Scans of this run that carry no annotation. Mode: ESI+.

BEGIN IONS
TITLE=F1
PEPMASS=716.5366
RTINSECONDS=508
81.0744 4
95.0862 5
109.1028 3
125.0013 4
184.0758 100
185.0805 3
280.1909 5
338.2766 3
575.5112 80
576.5167 33
577.5129 7
END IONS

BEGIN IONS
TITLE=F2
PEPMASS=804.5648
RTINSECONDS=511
146.9832 28
184.0751 100
185.0771 6
603.5380 6
621.4950 12
622.4948 6
623.5063 6
625.5253 11
745.4902 11
747.5024 5
749.5203 11
802.5471 16
803.0496 13
804.5614 16
END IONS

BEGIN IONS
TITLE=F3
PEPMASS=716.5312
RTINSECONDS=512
184.0748 100
185.0766 6
226.9567 5
239.2364 5
306.2827 6
575.4442 4
575.5129 77
576.5116 31
577.5186 9
714.5029 9
715.0045 8
END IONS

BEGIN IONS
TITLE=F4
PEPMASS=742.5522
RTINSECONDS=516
120.9675 9
164.0099 21
184.0750 100
263.2394 7
599.5111 9
600.5095 6
601.5283 72
602.5295 37
603.5392 18
604.5380 6
605.4988 14
605.5598 6
703.4749 34
704.4817 6
END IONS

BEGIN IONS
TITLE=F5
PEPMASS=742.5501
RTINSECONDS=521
120.9690 5
164.0090 13
184.0753 100
265.2562 6
279.2711 9
463.2337 6
599.5142 8
601.5284 76
602.5319 26
603.5366 14
604.5450 6
605.5616 6
703.4780 23
704.4731 8
END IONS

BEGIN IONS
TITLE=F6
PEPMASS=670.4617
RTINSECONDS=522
184.0760 5
670.4651 100
END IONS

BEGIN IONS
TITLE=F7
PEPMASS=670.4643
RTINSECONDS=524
184.0781 5
667.4280 2
670.4661 100
END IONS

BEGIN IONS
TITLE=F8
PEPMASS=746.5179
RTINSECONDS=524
120.9669 10
164.0091 16
184.0746 100
279.2714 8
361.2797 33
387.2943 12
390.2820 10
602.5299 16
603.5374 14
605.5010 11
605.5568 7
703.4748 24
704.4830 14
746.5182 24
END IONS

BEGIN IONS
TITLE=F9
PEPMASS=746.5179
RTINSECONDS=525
120.9673 11
164.0085 19
184.0750 100
361.2769 35
387.2954 13
390.2808 9
602.5322 16
603.5379 10
605.4973 9
609.5323 7
703.4741 24
704.4799 11
743.5109 7
746.5208 27
END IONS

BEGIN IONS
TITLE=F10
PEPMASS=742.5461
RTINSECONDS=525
109.1019 5
120.9674 7
146.9839 5
164.0100 10
184.0750 100
185.0783 5
463.2285 4
599.5055 7
601.5295 51
602.5364 19
603.5369 9
605.5013 7
703.4765 20
704.4700 4
END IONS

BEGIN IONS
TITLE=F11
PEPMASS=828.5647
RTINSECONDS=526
146.9828 28
184.0749 100
185.0782 7
305.9824 9
623.5143 11
624.5234 5
645.4930 40
646.5006 16
647.4988 4
769.4889 29
770.4951 12
771.4936 4
773.5171 5
828.5638 30
END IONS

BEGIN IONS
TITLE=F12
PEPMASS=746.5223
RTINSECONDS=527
95.0870 7
120.9653 7
164.0100 13
184.0748 100
361.2773 31
387.2917 9
602.5319 13
603.5474 9
703.4772 19
704.4875 9
743.5114 11
744.0239 11
744.5155 7
746.5205 21
END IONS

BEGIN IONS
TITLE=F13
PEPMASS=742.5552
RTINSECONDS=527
120.9680 11
164.0098 12
184.0745 100
263.2353 4
265.2542 4
279.2700 5
583.5164 4
599.5220 4
600.5210 4
601.5284 41
602.5316 22
603.5377 12
605.5004 5
703.4726 18
END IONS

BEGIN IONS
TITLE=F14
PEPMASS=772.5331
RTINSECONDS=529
120.9659 4
146.9811 3
164.0087 9
184.0750 100
185.0768 8
226.9532 8
629.5584 3
631.5129 5
729.4933 11
730.4966 7
769.4996 9
772.5339 14
END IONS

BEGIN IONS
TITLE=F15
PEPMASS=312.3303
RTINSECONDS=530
88.0754 13
184.8870 5
312.3299 100
END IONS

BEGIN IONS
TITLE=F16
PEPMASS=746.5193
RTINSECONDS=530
164.0093 12
184.0752 100
185.0766 7
279.2715 7
361.2778 25
387.2924 11
602.5275 9
603.5452 5
703.4777 14
704.4797 8
743.5104 22
744.0143 18
744.5148 12
746.5194 17
END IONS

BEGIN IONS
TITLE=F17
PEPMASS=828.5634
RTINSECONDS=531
86.0979 6
146.9837 27
184.0751 100
185.0767 5
305.9822 4
623.5078 7
645.4949 35
646.4960 19
647.4956 5
649.5250 4
769.4876 30
770.4954 18
771.4917 5
828.5609 45
END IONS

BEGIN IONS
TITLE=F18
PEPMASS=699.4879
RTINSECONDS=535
184.0753 100
185.0780 3
226.9535 4
311.2950 5
337.2758 4
339.2925 5
699.4887 49
END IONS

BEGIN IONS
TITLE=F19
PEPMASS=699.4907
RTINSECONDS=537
184.0744 94
226.9556 5
337.2809 8
339.2905 5
699.4865 100
END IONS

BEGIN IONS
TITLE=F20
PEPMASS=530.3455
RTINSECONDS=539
158.9670 5
329.2483 4
527.3271 4
527.3981 100
528.3339 10
528.4031 49
530.3474 52
END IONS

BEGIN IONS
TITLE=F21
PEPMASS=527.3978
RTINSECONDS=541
184.0745 2
184.8901 7
185.8873 2
252.8773 8
320.8661 2
527.3997 100
END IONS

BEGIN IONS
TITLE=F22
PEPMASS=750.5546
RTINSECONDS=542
164.0107 18
184.0746 100
203.1825 14
269.2303 9
361.2780 60
362.2827 15
387.2943 24
388.2959 10
390.2833 20
609.5328 10
704.4755 12
705.4897 11
747.5164 11
748.5327 12
END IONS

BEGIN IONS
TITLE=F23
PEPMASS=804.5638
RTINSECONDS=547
146.9834 18
184.0749 100
185.0773 6
599.5100 4
621.4944 14
622.5016 8
625.5235 4
745.4886 16
746.4913 6
749.5156 3
804.5638 21
END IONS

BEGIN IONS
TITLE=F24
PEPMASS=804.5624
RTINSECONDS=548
86.0972 5
146.9830 29
184.0751 100
185.0786 5
599.5110 9
621.4941 40
622.4965 15
623.5005 5
625.5294 4
745.4901 28
746.4914 12
747.4917 4
749.5187 5
804.5642 47
END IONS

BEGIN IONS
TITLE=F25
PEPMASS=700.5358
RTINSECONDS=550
184.0751 100
226.9552 13
261.2597 4
266.2876 6
279.2710 8
306.2829 4
313.2770 6
337.2781 84
338.2825 19
339.2928 12
360.3270 11
361.3367 6
364.2660 10
559.5118 9
END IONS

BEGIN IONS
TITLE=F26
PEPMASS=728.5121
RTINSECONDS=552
146.9829 24
184.0752 51
337.2773 12
339.2934 7
361.2785 7
362.2794 10
523.4785 6
544.5068 6
545.4613 8
585.5316 16
586.5375 6
668.5066 12
669.4573 9
728.5095 100
END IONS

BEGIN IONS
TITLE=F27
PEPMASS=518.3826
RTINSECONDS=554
249.0715 3
305.1332 22
306.1375 5
361.1965 100
362.2008 21
417.2598 58
418.2637 19
419.2647 4
451.3798 5
473.3231 31
474.3285 11
END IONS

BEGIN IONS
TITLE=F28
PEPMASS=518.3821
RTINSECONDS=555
249.0708 3
305.1332 22
306.1379 4
361.1968 100
362.2007 25
417.2605 53
418.2644 16
451.3798 3
473.3236 26
474.3257 10
END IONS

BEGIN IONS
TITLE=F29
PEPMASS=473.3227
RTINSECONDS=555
173.0335 3
249.0692 17
250.0733 5
305.1331 48
306.1377 7
361.1967 100
362.1999 24
417.2594 17
418.2646 6
473.3176 3
END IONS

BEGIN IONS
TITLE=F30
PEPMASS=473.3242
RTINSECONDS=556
184.8911 5
249.0705 33
305.1335 55
306.1443 5
361.1946 100
362.2011 35
363.1972 6
417.2624 19
418.2670 9
END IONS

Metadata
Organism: Mus musculus
MS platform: impact
Preparation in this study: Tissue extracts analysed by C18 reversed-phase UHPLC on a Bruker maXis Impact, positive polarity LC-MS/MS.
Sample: method: C18 RP-UHPLC positive maXis Impact; material: cervix
